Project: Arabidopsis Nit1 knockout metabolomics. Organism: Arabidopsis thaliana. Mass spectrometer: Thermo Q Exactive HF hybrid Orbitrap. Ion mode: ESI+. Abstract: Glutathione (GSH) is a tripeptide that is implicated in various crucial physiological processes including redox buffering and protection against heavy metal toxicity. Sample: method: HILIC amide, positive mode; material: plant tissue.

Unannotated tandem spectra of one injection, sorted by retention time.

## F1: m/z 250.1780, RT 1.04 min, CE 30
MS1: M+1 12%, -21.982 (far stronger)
productMz = np.array([250.1165,250.1779])
I = np.array([1,100])

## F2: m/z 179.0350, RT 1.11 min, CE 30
productMz = np.array([55.0546,56.0580,71.9904,72.9937,114.0374,115.0409,119.0527,120.0562,179.0387])
I = np.array([11,13,14,5,39,100,6,15,5])

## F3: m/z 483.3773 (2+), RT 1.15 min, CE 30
productMz = np.array([71.0856,73.0285,73.0648,80.0544,83.0858,85.1012,87.0440,89.0598,102.0675,117.0910,124.0810,133.0860,155.0995,177.1122,199.1252,218.3560,221.1387,243.1521,265.1640,340.2093,357.7012,503.2999,547.3280])
I = np.array([16,4,3,4,3,14,12,100,11,3,4,71,3,30,13,6,17,3,2,16,3,2,3])

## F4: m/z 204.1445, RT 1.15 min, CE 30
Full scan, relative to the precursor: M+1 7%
productMz = np.array([51.0341,51.0372,116.1089,144.1040,204.1443])
I = np.array([1,1,1,14,100])

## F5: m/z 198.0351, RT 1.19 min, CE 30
productMz = np.array([83.0856])
I = np.array([100])

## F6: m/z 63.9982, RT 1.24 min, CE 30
productMz = np.array([50.6810])
I = np.array([100])

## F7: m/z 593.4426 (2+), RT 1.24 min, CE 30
productMz = np.array([85.1012,87.0443,89.0598,97.1011,102.0676,117.0912,124.0806,131.0698,133.0861,155.0995,177.1123,199.1252,217.5684,221.1382,229.6522,243.1512,458.7849])
I = np.array([15,13,100,5,9,10,6,5,67,7,34,7,4,14,3,5,3])

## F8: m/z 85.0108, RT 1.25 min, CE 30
productMz = np.array([71.9201,85.0107])
I = np.array([1,100])

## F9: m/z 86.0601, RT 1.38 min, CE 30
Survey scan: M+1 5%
productMz = np.array([69.0336,86.0601])
I = np.array([6,100])

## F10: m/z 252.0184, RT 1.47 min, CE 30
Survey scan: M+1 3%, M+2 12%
productMz = np.array([84.0809,119.0525,160.0250,188.0200,252.0189])
I = np.array([46,4,47,100,3])

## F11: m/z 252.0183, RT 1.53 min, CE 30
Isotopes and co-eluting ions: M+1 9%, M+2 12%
productMz = np.array([84.0809,119.0528,160.0250,188.0200,252.0185])
I = np.array([48,4,49,100,4])

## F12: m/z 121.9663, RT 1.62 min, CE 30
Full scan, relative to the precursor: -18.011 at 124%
productMz = np.array([107.0730])
I = np.array([100])

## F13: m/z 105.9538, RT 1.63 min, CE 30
productMz = np.array([64.9274])
I = np.array([100])

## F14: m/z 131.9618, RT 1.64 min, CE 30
productMz = np.array([59.0849,69.8804,71.0843,109.0865])
I = np.array([87,85,91,100])

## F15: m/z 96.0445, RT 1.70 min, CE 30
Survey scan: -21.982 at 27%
productMz = np.array([78.0340,96.0445])
I = np.array([2,100])

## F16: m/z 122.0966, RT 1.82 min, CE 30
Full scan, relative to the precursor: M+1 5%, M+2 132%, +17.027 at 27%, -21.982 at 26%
productMz = np.array([102.9645,122.0965])
I = np.array([1,100])

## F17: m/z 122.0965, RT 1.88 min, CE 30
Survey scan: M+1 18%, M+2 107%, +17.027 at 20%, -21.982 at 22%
productMz = np.array([107.0733,122.0965])
I = np.array([1,100])

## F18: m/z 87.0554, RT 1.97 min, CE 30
productMz = np.array([59.0606,87.0554])
I = np.array([2,100])

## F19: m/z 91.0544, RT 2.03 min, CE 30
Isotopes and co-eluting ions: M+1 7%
productMz = np.array([65.0388,91.0543])
I = np.array([15,100])

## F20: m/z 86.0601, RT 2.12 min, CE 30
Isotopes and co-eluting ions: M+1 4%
productMz = np.array([69.0337,86.0601])
I = np.array([6,100])

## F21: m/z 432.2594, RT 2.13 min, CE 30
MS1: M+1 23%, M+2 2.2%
productMz = np.array([119.0855,135.0799,203.2569,207.0653])
I = np.array([100,46,13,15])

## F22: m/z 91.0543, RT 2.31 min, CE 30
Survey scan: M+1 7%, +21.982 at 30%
productMz = np.array([65.0388,91.0543])
I = np.array([15,100])

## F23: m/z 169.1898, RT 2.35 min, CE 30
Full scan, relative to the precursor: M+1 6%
productMz = np.array([59.0494,101.0598,169.1897])
I = np.array([9,100,69])

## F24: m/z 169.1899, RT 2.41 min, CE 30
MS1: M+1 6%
productMz = np.array([59.0494,69.1374,101.0598,169.1898])
I = np.array([9,2,100,72])

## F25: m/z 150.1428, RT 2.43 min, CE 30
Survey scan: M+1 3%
productMz = np.array([60.0811,91.0692,150.1427])
I = np.array([8,100,29])

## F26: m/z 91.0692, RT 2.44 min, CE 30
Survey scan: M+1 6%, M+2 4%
productMz = np.array([65.0388,91.0692])
I = np.array([4,100])

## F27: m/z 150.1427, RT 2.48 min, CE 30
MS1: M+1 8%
productMz = np.array([60.0811,91.0693,150.1428])
I = np.array([9,100,28])

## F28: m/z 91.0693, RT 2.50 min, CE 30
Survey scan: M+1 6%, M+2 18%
productMz = np.array([61.0286,65.0388,68.0138,91.0692])
I = np.array([2,21,1,100])

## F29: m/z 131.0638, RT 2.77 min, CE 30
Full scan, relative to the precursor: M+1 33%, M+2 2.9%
productMz = np.array([71.0604,85.0477,88.0217,103.0545,131.0638])
I = np.array([1,1,6,1,100])

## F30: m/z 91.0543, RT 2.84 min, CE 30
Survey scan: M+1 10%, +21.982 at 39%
productMz = np.array([65.0388,91.0543])
I = np.array([14,100])
